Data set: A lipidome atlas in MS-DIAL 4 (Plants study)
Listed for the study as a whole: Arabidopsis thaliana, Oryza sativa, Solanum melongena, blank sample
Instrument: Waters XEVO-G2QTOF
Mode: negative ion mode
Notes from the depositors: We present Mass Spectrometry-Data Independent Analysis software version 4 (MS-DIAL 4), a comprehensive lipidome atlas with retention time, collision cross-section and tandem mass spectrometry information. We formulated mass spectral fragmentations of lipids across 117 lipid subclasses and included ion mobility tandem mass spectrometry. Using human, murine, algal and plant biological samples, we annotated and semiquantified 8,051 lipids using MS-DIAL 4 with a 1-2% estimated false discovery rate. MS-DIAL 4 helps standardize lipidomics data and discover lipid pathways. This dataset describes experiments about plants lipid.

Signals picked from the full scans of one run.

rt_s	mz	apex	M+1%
203	384.1965	4.3e2	-
203	839.5554	3.6e2	-
203	881.4760	3.1e2	-
203	874.5568	3.1e2	-
203	691.4268	2.5e2	-
203	633.4385	6.9e2	-
203	159.9770	6.5e2	-
203	868.5062	3.5e2	-
203	886.5910	7.4e2	-
203	219.8434	3.9e2	-
203	221.8440	3.7e2	-
203	200.8594	2.9e2	-
203	794.4723	7.4e2	46
203	1133.6048	4.9e2	58
203	693.4481	2.8e2	-
204	671.4671	5.4e2	52
204	768.4723	4.5e2	-
204	124.0525	4.2e2	-
204	891.4616	7.6e2	-
204	1081.5522	6.2e2	-
204	957.5476	5.7e2	-
204	984.5693	5.3e2	80
204	959.5355	4.5e2	-
204	1035.5486	3.9e2	-
204	887.6045	3.0e2	-
204	106.0388	2.9e2	-
204	125.0363	2.9e2	-
205	1019.5232	4.1e2	-
206	843.5083	7.1e2	-
206	197.8088	5.5e2	-
206	144.9238	4.3e2	-
206	940.4360	2.6e2	-
208	195.8105	5.2e2	-
208	979.5691	4.3e2	50
209	150.0711	2.6e2	-
210	973.5574	7.5e2	-
211	706.4505	7.3e2	-
211	399.3468	4.8e2	-
212	862.5796	3.5e2	-
214	134.0373	2.8e2	-
216	834.5110	6.5e2	-
216	142.8826	3.1e2	-
220	846.5152	3.6e2	85
220	106.0404	3.3e2	-
222	695.4729	5.5e2	-
222	671.4748	4.9e2	-
222	322.7197	2.4e2	-
223	967.5046	3.0e2	-
223	856.5350	2.6e2	-
224	1097.5866	6.6e2	-
224	1584.0477	4.7e2	-
224	485.2834	3.4e2	-
224	946.5800	2.9e2	-
226	786.5379	5.3e2	-
228	838.5285	7.7e2	-
228	874.5327	4.7e2	-
230	1514.0367	7.4e2	-
230	969.5281	2.7e2	-
230	486.2888	2.5e2	-
237	124.0517	4.0e2	-
240	933.5428	2.6e2	-
244	1488.0468	7.3e2	-
244	700.5001	4.1e2	-
247	688.4977	4.4e2	-
248	975.6323	7.4e2	-
248	598.5056	7.2e2	-
248	726.5110	6.2e2	-
249	794.5479	3.4e2	-
250	792.5373	6.1e2	-
250	761.5283	2.5e2	-
250	148.0477	2.5e2	-
251	662.4845	3.1e2	-
252	871.5661	4.1e2	-
252	1586.1563	3.9e2	136
255	1582.1353	3.7e2	-
257	1527.0954	5.9e2	60
257	862.5851	4.8e2	-
257	978.6161	4.1e2	-
257	137.0091	2.8e2	-
259	831.5840	6.7e2	-
260	855.5994	8.2e2	-
260	984.5188	3.1e2	-
261	967.4959	8.1e2	-
261	980.6230	7.4e2	-
261	1500.0785	3.9e2	-
263	873.5673	7.3e2	-
263	1588.1522	7.2e2	-
263	872.5684	5.9e2	-
263	952.5541	3.7e2	-
263	144.8789	3.4e2	-
264	1501.1029	6.6e2	-
264	918.5601	3.8e2	-
264	106.0431	3.0e2	-
265	695.4641	3.3e2	-
265	754.5211	3.3e2	-
265	123.0585	2.9e2	-
265	1562.1314	2.6e2	-
266	795.5631	7.0e2	-
267	915.5477	8.1e2	-
267	159.9781	2.8e2	-
